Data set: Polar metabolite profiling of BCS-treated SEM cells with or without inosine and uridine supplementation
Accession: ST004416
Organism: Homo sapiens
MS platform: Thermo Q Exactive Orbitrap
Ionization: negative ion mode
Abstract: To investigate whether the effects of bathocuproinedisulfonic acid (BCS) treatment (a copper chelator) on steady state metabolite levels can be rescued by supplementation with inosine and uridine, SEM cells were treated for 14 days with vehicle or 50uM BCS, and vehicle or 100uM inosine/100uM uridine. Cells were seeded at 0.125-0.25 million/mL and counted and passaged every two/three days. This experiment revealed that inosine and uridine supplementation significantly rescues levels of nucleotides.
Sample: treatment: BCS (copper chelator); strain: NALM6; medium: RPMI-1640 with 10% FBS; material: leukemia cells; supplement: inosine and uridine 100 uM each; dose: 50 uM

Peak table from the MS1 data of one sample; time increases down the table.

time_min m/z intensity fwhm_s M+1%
13.00 363.021 4.2e4 16 -
13.00 541.085 3.9e4 7 -
13.00 194.928 3.8e4 11 -
13.00 228.932 3.5e4 14 -
13.00 211.019 3.5e4 7 -
13.00 365.975 2.9e4 26 -
13.02 161.010 6.1e5 42 -
13.02 365.036 2.4e5 25 -
13.02 369.959 6.6e4 17 -
13.02 388.016 6.1e4 16 -
13.02 291.982 5.9e4 17 -
13.02 124.005 4.2e4 25 -
13.04 99.009 7.4e5 16 -
13.04 319.031 4.6e5 26 -
13.04 116.008 6.3e4 29 -
13.04 138.972 4.4e4 14 -
13.04 491.048 4.0e4 8 -
13.06 520.062 8.4e4 35 -
13.06 522.062 6.8e4 41 -
13.06 595.993 5.4e4 14 -
13.06 178.052 4.9e4 18 -
13.06 365.009 4.3e4 7 -
13.06 96.985 3.8e4 13 -
13.06 183.031 3.3e4 10 -
13.08 210.993 7.9e4 23 -
13.08 337.063 6.2e4 8 -
13.08 127.041 3.0e4 26 -
13.10 586.992 4.6e4 17 -
13.10 130.016 4.0e4 117 -
13.10 375.057 3.9e4 11 -
13.10 481.064 3.5e4 11 -
13.12 96.960 8.3e5 111 -
13.12 345.058 7.8e5 15 14
13.12 396.970 1.7e5 12 -
13.12 200.009 4.5e4 26 -
13.14 418.030 3.8e5 11 13
13.14 146.047 1.6e5 19 -
13.14 663.115 1.2e5 8 -
13.14 364.026 1.2e5 13 -
13.14 172.063 1.0e5 8 -
13.14 387.057 1.0e5 18 -
13.14 196.062 7.3e4 14 -
13.14 716.038 5.0e4 7 -
13.14 243.051 4.8e4 18 -
13.14 277.020 4.7e4 25 -
13.14 130.052 4.5e4 21 -
13.14 365.994 4.4e4 14 -
13.14 151.053 4.4e4 21 -
13.14 146.026 4.0e4 17 -
13.14 367.040 4.0e4 6 -
13.14 157.052 3.4e4 18 -
13.16 128.037 1.8e6 81 -
13.16 342.044 5.9e5 13 12
13.16 159.529 2.5e5 13 15
13.16 277.943 2.0e5 56 -
13.16 424.036 1.4e5 11 -
13.16 440.010 1.3e5 13 39
13.16 388.945 1.2e5 79 -
13.16 284.041 1.1e5 15 -
13.16 425.038 1.1e5 15 -
13.16 537.053 9.2e4 26 -
13.16 233.031 7.5e4 75 -
13.16 467.068 6.8e4 23 -
13.16 261.061 6.0e4 57 -
13.16 128.529 6.0e4 12 -
13.16 537.978 5.5e4 20 -
13.16 111.029 4.0e4 33 -
13.16 423.039 3.8e4 10 -
13.16 641.134 3.8e4 6 -
13.16 497.078 3.7e4 8 -
13.18 240.052 8.9e5 13 13
13.18 216.052 3.3e5 13 12
13.18 373.041 2.6e5 18 19
13.18 209.010 1.4e5 15 -
13.18 420.050 1.1e5 18 -
13.18 502.013 1.1e5 11 -
13.18 461.993 8.1e4 14 -
13.18 523.075 7.8e4 17 -
13.18 239.020 7.1e4 23 -
13.18 189.956 7.0e4 26 -
13.18 358.018 6.5e4 11 -
13.18 635.093 6.2e4 15 -
13.18 288.975 5.3e4 24 -
13.18 685.098 5.3e4 6 -
13.18 343.031 5.0e4 30 -
13.18 100.012 3.7e4 25 -
13.18 154.961 3.5e4 26 -
13.18 607.939 3.2e4 6 -
13.20 335.062 9.4e4 18 -
13.20 178.999 9.4e4 20 -
13.20 533.078 8.3e4 16 -
13.20 505.064 5.9e4 11 -
13.20 424.054 5.7e4 24 -
13.20 394.944 5.6e4 10 -
13.20 790.941 5.3e4 14 -
13.20 255.015 5.0e4 10 -
13.20 318.047 4.6e4 33 -
13.20 546.975 4.5e4 15 -
13.20 118.024 4.4e4 33 -
13.20 480.070 4.4e4 8 -
13.20 593.977 4.0e4 13 -
13.20 305.015 3.8e4 17 -
13.22 321.046 2.3e5 30 -
13.22 487.073 5.6e4 11 -
13.22 315.036 5.2e4 17 -
13.22 495.080 5.0e4 14 -
13.22 467.049 4.6e4 19 -
13.22 386.008 4.6e4 13 -
13.22 201.982 4.2e4 114 -
13.22 123.058 3.6e4 12 -
13.24 419.047 5.3e5 18 -
13.24 257.030 3.3e5 19 11
13.24 187.959 1.8e5 21 -
13.24 277.056 1.4e5 33 -
13.24 715.944 9.0e4 26 -
13.24 355.052 4.2e4 26 -
13.24 323.026 3.8e4 16 -
13.24 166.052 3.2e4 19 -
13.26 539.069 1.3e5 20 -
13.26 570.998 1.2e5 19 -
13.26 329.846 5.9e4 23 -
13.26 235.046 5.7e4 14 -
13.26 395.046 5.1e4 7 -
13.28 151.982 1.1e5 29 -
13.28 175.018 7.1e4 17 -
13.28 215.020 6.6e4 36 -
13.28 416.947 4.9e4 61 -
13.28 143.036 4.4e4 36 -
13.28 180.031 3.4e4 8 -
13.28 207.031 3.0e4 17 -
13.30 129.021 1.9e6 12 -
13.30 231.948 1.3e6 21 8
13.30 294.993 1.5e5 107 -
13.30 372.971 1.4e5 135 -
13.30 433.062 1.1e5 80 -
13.30 331.844 6.2e4 24 -
13.30 210.034 4.2e4 74 -
13.30 375.057 4.0e4 16 -
13.30 346.042 3.7e4 11 -
13.32 275.041 1.2e6 19 13
13.32 435.078 2.7e5 44 22
13.32 390.981 1.9e5 57 -
13.32 181.015 8.3e4 29 -
13.32 398.017 5.5e4 24 -
13.32 258.008 3.8e4 22 -
13.32 194.928 3.4e4 5 -
13.34 197.010 2.0e5 17 -
13.34 479.068 1.8e5 31 -
13.34 273.061 9.3e4 17 -
13.34 184.980 3.9e4 48 -
13.34 293.997 3.8e4 33 -
13.36 313.004 4.9e5 98 9
13.36 227.021 2.7e5 23 -
13.36 234.948 4.4e4 15 -
13.36 269.131 3.2e4 18 -
13.36 353.036 2.8e4 10 -
13.38 145.100 2.6e5 24 -
13.38 291.072 7.1e4 17 -
13.38 224.907 4.1e4 11 -
13.38 135.021 3.4e4 55 -
13.38 347.041 2.9e4 11 -
13.38 127.053 2.9e4 10 -
13.40 367.052 7.8e5 54 -
13.40 351.057 3.0e5 5 -
13.40 175.034 1.9e5 18 -
13.40 175.018 1.9e5 8 -
13.40 278.999 1.3e5 5 -
13.40 253.002 9.9e4 6 -
13.40 175.019 7.4e4 7 -
13.40 175.087 4.8e4 35 -
13.40 171.989 4.2e4 122 -
13.40 124.005 2.9e4 10 -
13.42 359.026 1.6e5 13 -
13.42 389.985 5.5e4 50 -
13.42 201.041 5.3e4 29 -
13.42 403.052 4.9e4 75 -
13.42 135.972 4.8e4 114 -
13.42 437.057 4.0e4 27 -
13.42 371.975 3.5e4 27 -
13.42 263.041 3.0e4 11 -
13.44 385.042 7.1e4 50 -
13.46 153.114 1.7e5 20 -
13.46 298.914 6.1e4 44 -
13.46 365.994 4.1e4 23 -
13.46 428.933 4.0e4 33 -
13.46 218.945 3.5e4 23 -
13.46 124.018 3.3e4 14 -
13.48 391.052 3.5e4 19 -
13.48 371.062 3.2e4 10 -
13.50 377.036 6.4e4 26 -
13.50 82.961 4.5e4 22 -
13.50 311.005 4.5e4 22 -
13.50 398.957 3.7e4 11 -
13.50 91.040 3.7e4 24 -
13.50 134.896 3.5e4 10 -
13.50 151.041 3.4e4 14 -
13.52 331.031 4.4e5 88 20
13.52 269.030 4.8e4 16 -
13.52 140.000 3.7e4 116 -
13.52 156.003 3.4e4 26 -
